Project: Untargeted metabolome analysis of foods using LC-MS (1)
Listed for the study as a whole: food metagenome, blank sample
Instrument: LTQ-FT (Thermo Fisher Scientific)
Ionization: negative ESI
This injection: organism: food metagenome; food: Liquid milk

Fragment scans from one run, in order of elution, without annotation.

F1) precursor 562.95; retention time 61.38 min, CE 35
230.9337 225
346.9565 304
364.9534 169
372.2736 360
395.2579 278
402.4795 464
443.2389 356
466.5464 497
487.2377 522
491.2311 479
503.4512 999
516.1984 206
517.4021 930
518.3839 217
526.4260 194
527.5445 351
528.2280 180
545.4632 318

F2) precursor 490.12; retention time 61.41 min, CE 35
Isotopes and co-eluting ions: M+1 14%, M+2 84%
443.4206 34
444.4258 35
452.2079 55
454.2960 999
472.2184 28
480.8105 24

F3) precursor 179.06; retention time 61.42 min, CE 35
58.9357 185
88.8847 734
94.0633 231
109.0552 133
118.9117 488
125.0571 77
130.8700 172
134.9598 999
137.0254 254
142.9908 528
161.0194 614

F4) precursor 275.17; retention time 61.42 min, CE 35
231.1018 31
257.1879 999
259.2229 21

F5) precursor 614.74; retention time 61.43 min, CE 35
440.3480 537
450.3749 703
454.0179 509
471.5546 360
494.9977 373
503.4586 389
517.7874 922
530.0470 520
547.5126 488
549.8376 808
553.1010 579
555.6669 463
567.9720 999
570.2144 430
571.8089 636
578.8789 607
595.0548 698
595.9440 735

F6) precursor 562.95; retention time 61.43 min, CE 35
233.0993 910
295.1783 193
312.8155 206
408.9246 751
449.0317 523
457.1671 367
462.5264 219
465.8911 379
471.7353 497
479.5549 335
487.9761 406
504.2259 285
517.0584 256
524.2835 272
526.5036 999
528.0189 218
544.8918 760
545.5113 299

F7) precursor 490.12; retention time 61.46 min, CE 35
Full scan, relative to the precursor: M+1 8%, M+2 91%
452.4837 22
454.2550 999
472.1528 42

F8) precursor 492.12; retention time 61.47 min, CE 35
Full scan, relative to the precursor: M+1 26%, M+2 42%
432.1256 28
445.4350 160
446.3799 56
454.2405 477
455.2001 234
456.2242 999
464.9361 43
473.3794 45
474.2390 44

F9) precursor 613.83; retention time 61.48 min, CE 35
229.1583 405
326.8560 449
339.0097 374
408.2922 507
514.1136 299
525.1866 356
531.3123 344
550.0342 680
551.3703 375
552.6724 279
553.7953 717
568.0602 819
569.2349 999
569.9656 397
577.7341 245
586.8641 409
604.3456 283
608.9959 329

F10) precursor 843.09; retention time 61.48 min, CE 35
618.6979 808
698.3000 372
741.0813 668
767.5635 327
781.5357 413
790.0164 422
797.6834 432
806.9050 999
824.0352 136
824.9125 428
828.4575 481

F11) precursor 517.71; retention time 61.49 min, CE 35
161.0565 56
162.9598 66
244.1040 65
340.9406 60
349.7264 67
427.2300 162
439.2811 51
446.2647 337
454.2114 190
457.6819 67
460.6979 65
471.0666 154
471.6725 117
473.2254 140
479.3267 65
481.3233 194
482.2901 999
499.2590 52

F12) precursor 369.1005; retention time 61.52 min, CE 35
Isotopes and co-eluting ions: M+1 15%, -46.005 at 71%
323.1165 999
325.2297 67
350.3947 22
351.1955 226

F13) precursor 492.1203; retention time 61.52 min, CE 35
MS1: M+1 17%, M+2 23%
328.0332 26
383.7231 33
403.3160 21
445.4123 153
446.2995 122
454.1659 431
455.1796 158
456.1667 999
457.2344 48
473.8307 20
474.4852 24

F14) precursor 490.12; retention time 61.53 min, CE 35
443.8349 34
451.3963 24
452.4010 22
454.2033 999

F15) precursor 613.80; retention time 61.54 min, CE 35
397.9781 131
437.0003 217
440.0576 190
446.4607 283
482.7932 222
516.2849 211
525.0211 358
531.3358 139
539.0315 520
550.0856 197
551.3607 692
555.2703 377
569.3137 338
570.7488 380
577.8145 500
578.4424 279
595.2944 220
596.3036 999

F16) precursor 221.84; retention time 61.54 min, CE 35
80.9879 233
84.8805 133
89.0839 188
98.8600 131
110.9974 209
131.0382 387
149.0500 170
151.9694 149
163.8547 307
165.0936 175
176.8478 324
178.0749 999
179.1172 201
183.0010 147
185.9359 114
193.1928 352
202.9044 912
205.0869 508

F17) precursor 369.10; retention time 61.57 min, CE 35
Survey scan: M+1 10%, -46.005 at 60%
323.0888 999
325.2274 20
350.3362 30
351.3107 236
353.3871 29

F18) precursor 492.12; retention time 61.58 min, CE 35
376.7510 30
432.4261 42
445.4595 166
446.2496 76
454.2366 468
455.1448 159
456.1770 999
474.1208 58

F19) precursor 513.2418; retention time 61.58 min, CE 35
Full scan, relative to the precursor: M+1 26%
315.1293 56
351.2122 702
369.3066 27
392.2502 57
393.1707 147
398.1011 39
425.4401 27
459.1202 26
467.1982 171
469.2086 43
470.0817 55
474.4584 61
476.0596 41
477.2419 119
478.2879 44
480.3674 37
484.6751 47
495.1813 999

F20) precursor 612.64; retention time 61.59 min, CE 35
332.0925 305
373.7029 259
394.1093 220
459.3456 244
482.3406 147
498.2845 210
513.9919 187
517.1575 535
538.4442 406
552.4556 850
566.0634 999
568.2616 332
570.4677 298
575.9782 196
584.9972 310
594.3396 500
595.3366 270
603.1627 217

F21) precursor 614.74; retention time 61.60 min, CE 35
207.9424 253
299.0844 424
448.3417 208
473.2465 438
518.2389 515
535.9383 764
552.5066 305
568.0255 235
570.5413 216
571.4883 625
572.9021 211
578.1719 760
579.1564 211
580.6643 250
582.8882 374
588.8780 397
595.6368 308
597.1333 999

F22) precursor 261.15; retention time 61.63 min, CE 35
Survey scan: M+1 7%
243.1490 999
245.0777 21

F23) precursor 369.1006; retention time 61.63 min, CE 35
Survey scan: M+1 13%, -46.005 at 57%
307.1393 48
323.1282 999
324.9938 34
327.3194 21
333.2582 33
350.3037 62
351.2346 141
353.3205 22

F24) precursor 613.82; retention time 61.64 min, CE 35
227.2618 247
282.9548 260
340.9719 313
440.0792 199
455.3919 185
478.1966 149
517.0663 186
530.9716 125
539.2355 253
551.5532 408
568.0547 126
569.3981 356
575.2891 883
578.2769 242
587.4638 329
592.2491 170
594.9402 101
595.8976 999

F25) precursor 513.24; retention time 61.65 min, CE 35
164.1165 74
241.0192 328
340.9861 49
351.3555 999
369.0370 59
383.8892 64
393.4179 101
433.0295 85
451.8887 142
467.2349 58
468.0319 118
469.2297 61
477.4798 322
478.3216 422
493.4719 98
494.8382 546
495.4898 783
496.1274 117

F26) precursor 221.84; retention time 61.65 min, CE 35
97.1230 48
123.0315 45
131.0286 84
136.9871 37
147.8194 34
149.0513 109
174.8915 21
176.9945 82
178.1718 40
184.8971 43
186.9122 34
201.9660 20
203.1921 135
203.8908 999
205.1126 121

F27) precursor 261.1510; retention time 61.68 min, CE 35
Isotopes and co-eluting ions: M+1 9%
243.1301 999

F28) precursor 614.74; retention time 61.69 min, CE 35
235.8117 191
258.9890 439
278.8531 68
352.2693 143
470.2215 342
493.4823 56
541.6103 124
578.8933 342
596.2744 254
597.0999 999
605.0528 267

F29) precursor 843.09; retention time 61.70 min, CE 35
507.2280 156
644.6231 999
691.8587 210
712.5165 314
728.7375 138
785.0674 78
796.6859 491
812.2874 387
824.9661 897
825.6882 135
829.8260 624

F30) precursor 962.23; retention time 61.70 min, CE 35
409.1093 356
652.9335 514
773.9129 329
809.9727 719
862.0847 307
917.0330 337
943.2123 999
944.9079 394

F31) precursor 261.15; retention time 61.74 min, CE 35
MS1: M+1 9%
243.1261 999
245.1311 24

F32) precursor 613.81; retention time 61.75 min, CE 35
388.3202 608
467.4357 289
492.5939 513
494.4973 248
517.6800 327
522.0616 327
523.2414 615
533.3563 476
543.0552 440
544.5971 264
567.1566 494
568.4081 320
569.5692 734
570.4383 999
577.4008 912
578.4041 756
594.8705 983
596.2409 340

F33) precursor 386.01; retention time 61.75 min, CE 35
286.7560 27
339.6774 30
341.3698 41
343.2923 24
348.1136 23
350.1385 999
367.2387 184
368.1474 96

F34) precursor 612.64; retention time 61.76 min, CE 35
315.0630 260
351.2466 559
453.0538 264
456.0884 497
462.4125 636
486.1702 453
506.9244 280
526.1276 779
551.1135 266
566.2276 745
567.2187 375
569.2578 246
577.2161 245
580.0721 999
585.5292 916
593.1924 231
594.0944 774
604.2770 251

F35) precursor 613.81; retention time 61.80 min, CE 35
197.0947 221
421.1038 303
472.5698 377
481.2351 989
507.3309 266
517.4357 237
520.9081 280
522.3636 191
527.0066 999
541.5449 184
545.7516 230
546.7998 288
573.9032 366
574.6347 520
577.1304 232
592.5860 222
594.9041 435
596.7905 184

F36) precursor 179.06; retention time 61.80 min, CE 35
88.8742 746
100.9269 190
106.9600 363
109.0445 298
110.8872 61
130.8849 211
137.0516 53
143.0518 999
149.0170 443
160.9467 529

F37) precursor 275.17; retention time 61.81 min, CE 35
231.1153 24
257.1522 999

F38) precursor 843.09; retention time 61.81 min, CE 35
258.2006 88
526.2782 124
598.4554 121
617.3760 92
657.5311 999
737.0659 450
786.9821 780
804.1530 382
807.4106 191
814.8094 121
821.5815 335
824.2154 688

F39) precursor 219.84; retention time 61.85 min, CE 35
172.9270 21
175.1344 39
177.1525 34
183.0863 44
183.9167 32
201.2593 151
201.9270 999

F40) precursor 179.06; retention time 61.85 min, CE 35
59.0569 108
88.9348 221
95.0327 85
106.9021 260
109.0385 33
118.8834 295
121.0854 46
123.0701 211
131.0638 104
132.8759 58
135.0175 999
143.1291 474
149.0938 199
150.9675 231
159.0182 139
161.0151 641

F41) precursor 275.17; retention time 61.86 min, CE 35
257.2284 999
259.1230 21

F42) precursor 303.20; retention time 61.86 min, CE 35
241.0872 25
257.1299 30
285.1606 999
287.2476 21

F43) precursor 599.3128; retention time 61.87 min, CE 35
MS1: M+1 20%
241.0320 866
283.1911 988
315.1270 673
338.8956 102
373.3041 101
405.1010 98
419.3277 999
460.9434 215
475.3124 167
525.3195 545
553.2310 249
555.0132 331
555.6971 144
557.5603 99
563.5969 277
570.6531 126
577.9733 135
581.3539 169

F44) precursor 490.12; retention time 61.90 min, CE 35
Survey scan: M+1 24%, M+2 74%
443.2445 30
444.2594 31
451.8208 56
454.2783 999
455.2736 21
471.5230 35
481.0509 21

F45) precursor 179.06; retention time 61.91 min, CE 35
80.0405 146
87.0275 349
94.9191 155
97.0887 225
98.8567 60
108.8881 383
112.9163 194
117.0298 60
123.0535 202
130.9614 379
134.9382 971
142.9578 999
160.9978 882

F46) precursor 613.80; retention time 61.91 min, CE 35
326.9677 386
381.1166 105
439.2969 160
457.3644 201
505.7548 167
517.0621 148
523.9403 310
553.7997 147
567.8001 771
568.8310 101
570.8101 269
577.3112 416
577.9637 226
585.2541 106
590.5986 446
595.1889 999
595.8776 258
596.7530 360

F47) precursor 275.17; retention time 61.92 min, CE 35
257.1426 999
259.2878 22

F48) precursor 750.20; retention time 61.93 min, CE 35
348.0659 204
435.2931 169
455.0718 588
468.1702 236
485.7519 186
517.4904 696
532.9686 729
629.6711 152
659.8342 136
667.3710 595
681.8282 365
701.7376 665
703.9526 526
704.5764 206
706.3656 337
730.1305 219
732.1859 999

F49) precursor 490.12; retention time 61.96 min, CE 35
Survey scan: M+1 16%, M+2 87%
452.2470 26
454.2187 999
455.1648 34
471.9613 40

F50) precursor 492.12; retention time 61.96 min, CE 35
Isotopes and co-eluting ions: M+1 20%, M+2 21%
408.7320 21
429.0074 22
438.0712 29
445.3962 235
446.5446 52
449.0791 79
454.1228 524
455.3315 121
456.3102 999
457.2270 41
473.7723 55
475.2050 33

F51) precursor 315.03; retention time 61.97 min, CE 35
235.0744 999
236.1258 31
271.2037 58
279.2236 33
296.1635 43
297.1830 117
299.2048 28

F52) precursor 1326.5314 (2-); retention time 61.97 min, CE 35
599.5100 128
760.5449 195
970.4059 200
1116.4366 246
1117.1224 393
1147.7052 236
1153.6147 131
1184.8811 153
1225.2236 999
1242.6636 300
1265.1528 139
1287.4843 128
1296.1307 146
1296.7793 177
1410.5302 263
1530.4298 124
1874.8546 132
1892.8073 117

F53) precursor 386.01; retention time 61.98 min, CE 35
229.9101 26
305.7053 23
325.0758 48
339.1604 21
339.9217 52
350.1458 999
351.3306 20
367.3084 255
368.2322 36

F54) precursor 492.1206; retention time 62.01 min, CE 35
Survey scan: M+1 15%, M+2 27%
424.0897 28
444.1929 30
445.3710 235
446.3617 119
447.1965 33
448.5378 21
454.1805 674
455.1850 153
456.1792 999
473.4987 28
475.1607 24

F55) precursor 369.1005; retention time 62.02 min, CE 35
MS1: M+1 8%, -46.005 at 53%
259.0139 23
275.2324 25
323.1669 999
325.1411 66
332.9000 24
350.3379 26
351.3029 252

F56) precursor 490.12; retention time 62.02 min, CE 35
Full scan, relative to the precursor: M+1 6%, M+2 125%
427.3109 20
454.2766 999
455.3068 37
471.5660 24

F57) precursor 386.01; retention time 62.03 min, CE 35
323.1769 27
341.3130 26
348.0817 25
349.0979 22
350.1605 999
351.2166 30
367.2915 206
368.2156 72

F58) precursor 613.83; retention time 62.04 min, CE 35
180.0233 346
263.9306 234
371.2704 999
388.3167 226
462.4460 226
470.0386 251
478.2826 251
486.9392 449
517.3735 722
539.3775 259
540.9581 264
551.0751 591
567.3497 504
569.2229 301
577.2500 306
578.0546 746
595.3967 822
596.3823 814

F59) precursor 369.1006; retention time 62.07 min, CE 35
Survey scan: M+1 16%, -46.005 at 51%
307.0524 21
323.1180 999
325.0894 38
332.9104 47
351.3885 188
352.1056 21

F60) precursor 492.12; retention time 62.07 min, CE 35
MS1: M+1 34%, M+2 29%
367.8558 26
407.0110 33
420.3357 26
433.4084 25
438.3503 31
445.4807 170
446.4505 159
447.3271 24
454.3040 660
455.2428 282
456.2878 999
473.4437 72
474.9058 35

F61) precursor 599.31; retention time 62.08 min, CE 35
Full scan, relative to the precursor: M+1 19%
239.1223 421
240.9589 598
256.8299 327
314.9739 569
419.4570 350
436.2889 107
481.3596 359
503.0917 265
511.1435 169
514.9670 263
550.8544 249
553.1627 576
555.2546 346
577.4084 326
579.5998 108
580.8532 999
581.4756 252
596.9180 162

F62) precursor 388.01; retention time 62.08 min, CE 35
142.1526 23
161.8655 74
233.0539 24
295.2814 53
296.9506 33
308.2493 22
313.1176 22
317.0554 22
325.4037 55
329.3058 27
344.2027 63
345.0480 43
350.1526 938
351.1565 97
352.1527 999
369.4477 314
370.3234 285
371.0617 31

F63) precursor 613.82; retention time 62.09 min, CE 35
218.2732 383
285.0927 327
291.2606 278
433.2536 819
441.4943 223
483.2018 274
529.1664 301
543.1695 223
553.9026 792
559.2870 605
566.1965 749
567.1407 867
569.0588 489
574.3872 565
578.4196 455
592.7943 267
595.5565 999
596.7852 505

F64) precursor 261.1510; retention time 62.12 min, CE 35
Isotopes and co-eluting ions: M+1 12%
243.1304 999
245.0852 26

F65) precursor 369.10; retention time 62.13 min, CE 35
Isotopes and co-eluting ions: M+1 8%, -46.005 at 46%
169.0645 32
323.1415 999
325.1683 34
333.2498 35
341.1320 30
350.7153 95
351.4095 161

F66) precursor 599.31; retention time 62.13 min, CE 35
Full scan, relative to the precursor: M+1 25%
223.1340 118
240.9930 268
270.1145 84
283.3491 999
315.1357 192
355.0455 75
397.9174 73
419.3369 608
471.2957 87
481.1895 93
547.5754 176
555.3504 95
557.9201 155
568.8848 130
576.5074 214
577.2031 130
580.9049 603
582.3693 80

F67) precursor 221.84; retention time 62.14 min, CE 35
70.8892 28
98.9514 31
132.0149 34
155.1105 24
160.9671 21
177.1331 70
179.0097 47
184.8528 42
191.1095 26
194.1922 25
201.1461 21
203.7681 999
204.7838 44
205.9936 25

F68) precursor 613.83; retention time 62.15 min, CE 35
312.0029 193
321.2210 251
383.2757 88
413.0749 319
517.5223 371
525.8975 648
541.8201 164
550.0255 260
566.8088 260
567.8364 190
569.7901 999
575.8666 164
577.2855 760
578.2039 188
591.2046 597
595.2666 628
596.2380 705
599.0521 97

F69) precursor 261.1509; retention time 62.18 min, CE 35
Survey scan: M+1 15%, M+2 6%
243.1469 999
245.2554 21

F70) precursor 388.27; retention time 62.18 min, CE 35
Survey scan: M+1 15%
144.8228 22
170.1956 37
173.8836 30
276.0829 22
290.1744 28
292.9007 23
309.2272 27
341.6648 30
345.1808 79
349.0657 26
350.1670 736
351.2722 377
352.0754 999
352.9345 80
370.2502 273
371.3200 111
373.2398 21

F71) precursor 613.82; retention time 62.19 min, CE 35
202.8800 377
271.1641 489
303.3329 669
328.0779 135
399.2097 307
405.2913 241
408.3577 176
424.1430 229
425.2434 230
428.0159 147
489.7992 205
511.1891 135
513.0938 194
544.8074 366
567.4400 462
575.3519 999
577.4610 205
595.3014 798

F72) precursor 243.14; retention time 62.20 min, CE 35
92.8828 200
129.1581 33
137.1381 24
181.1970 76
183.1302 533
196.8985 122
199.2316 914
201.2451 53
202.9271 22
207.2227 136
209.1704 47
215.1115 79
223.2591 42
225.1876 792
225.8880 23
227.1141 999
228.9938 42

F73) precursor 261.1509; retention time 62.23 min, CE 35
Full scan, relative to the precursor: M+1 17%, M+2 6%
243.1499 999
245.1896 26

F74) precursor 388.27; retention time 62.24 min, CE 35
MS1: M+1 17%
252.3123 25
290.2637 29
293.0001 42
313.2786 22
342.1517 128
343.0027 24
343.9257 49
344.9839 95
350.1465 651
351.3105 238
352.0992 999
353.0279 154
370.3565 340
371.2292 61
